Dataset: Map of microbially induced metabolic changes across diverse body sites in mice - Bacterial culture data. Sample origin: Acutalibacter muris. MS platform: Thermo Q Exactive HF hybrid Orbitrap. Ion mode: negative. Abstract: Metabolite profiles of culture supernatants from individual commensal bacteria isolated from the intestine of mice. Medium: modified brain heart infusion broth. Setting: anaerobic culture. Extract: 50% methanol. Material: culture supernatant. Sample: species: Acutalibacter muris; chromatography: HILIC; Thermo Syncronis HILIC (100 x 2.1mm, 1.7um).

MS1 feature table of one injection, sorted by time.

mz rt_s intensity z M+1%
197.066 253 2.5e4 - -
201.051 253 2.3e4 - -
284.980 253 1.9e4 - -
292.859 253 1.8e4 - -
468.098 253 1.8e4 - -
189.040 253 1.6e4 - -
99.045 253 1.3e4 - -
268.821 253 1.3e4 - -
313.868 254 6.8e4 - -
158.900 254 6.4e4 - -
203.905 254 4.8e4 - -
341.893 254 3.8e4 - -
308.097 254 3.7e4 - -
335.002 254 3.3e4 1 29
238.020 254 2.9e4 - -
390.869 254 2.6e4 1 34
121.913 254 2.2e4 - -
411.223 254 1.8e4 - -
324.839 254 1.8e4 - -
243.014 254 1.5e4 - -
73.029 254 1.4e4 - -
200.880 254 1.2e4 - -
201.926 254 1.1e4 - -
412.029 254 1.1e4 - -
199.880 254 1.2e5 - -
263.016 254 8.0e4 - -
293.048 254 5.9e4 - -
274.857 254 5.1e4 - -
206.854 254 4.3e4 - -
229.860 254 4.1e4 - -
151.060 254 4.1e4 - -
142.913 254 3.5e4 - -
155.906 254 3.3e4 - -
159.896 254 2.5e4 - -
251.851 254 2.1e4 - -
343.081 254 2.1e4 - -
424.147 254 1.9e4 - -
291.097 254 1.9e4 - -
277.972 254 1.8e4 - -
259.901 254 1.7e4 - -
271.091 254 1.7e4 - -
343.890 254 1.6e4 - -
159.915 254 1.6e4 - -
129.936 254 1.5e4 - -
262.833 254 1.4e4 - -
244.908 254 1.3e4 - -
216.882 254 1.2e4 - -
83.930 254 1.2e4 - -
267.071 254 1.2e4 - -
85.029 255 8.4e4 - -
238.038 255 7.9e4 - -
376.163 255 7.9e4 1 24
388.186 255 5.9e4 1 21
351.092 255 5.9e4 1 16
349.932 255 3.7e4 - -
208.061 255 3.6e4 - -
95.013 255 3.5e4 - -
326.926 255 3.0e4 - -
287.087 255 2.8e4 - -
305.086 255 2.8e4 - -
179.879 255 2.6e4 - -
332.004 255 1.9e4 - -
341.063 255 1.7e4 - -
285.839 255 1.7e4 - -
393.186 255 1.6e4 - -
399.169 255 1.6e4 - -
385.908 255 1.5e4 - -
137.966 255 1.5e4 - -
148.062 255 1.5e4 - -
424.163 255 1.3e4 - -
179.877 255 1.2e4 - -
282.082 255 1.2e4 - -
248.858 255 1.1e4 - -
311.108 255 4.3e4 - -
301.103 255 3.1e4 - -
388.123 255 1.6e4 - -
267.943 255 1.4e4 - -
151.947 255 1.3e4 - -
260.113 255 1.3e4 - -
88.040 256 5.8e4 - -
157.931 256 1.5e4 - -
178.920 256 1.5e4 - -
131.046 257 3.5e4 - -
239.996 257 2.4e4 - -
207.050 257 1.9e4 - -
227.959 257 1.2e4 - -
115.040 257 1.1e4 - -
213.123 257 2.3e4 - -
425.202 257 2.2e4 - -
183.029 257 1.7e4 - -
126.952 257 1.6e4 - -
95.050 257 1.1e4 - -
117.928 258 7.4e4 - -
102.956 258 3.9e4 - -
202.071 258 3.7e4 - -
168.989 258 3.6e4 - -
212.978 258 3.3e4 - -
309.118 258 3.1e4 - -
180.972 258 1.7e4 - -
104.953 258 1.4e4 - -
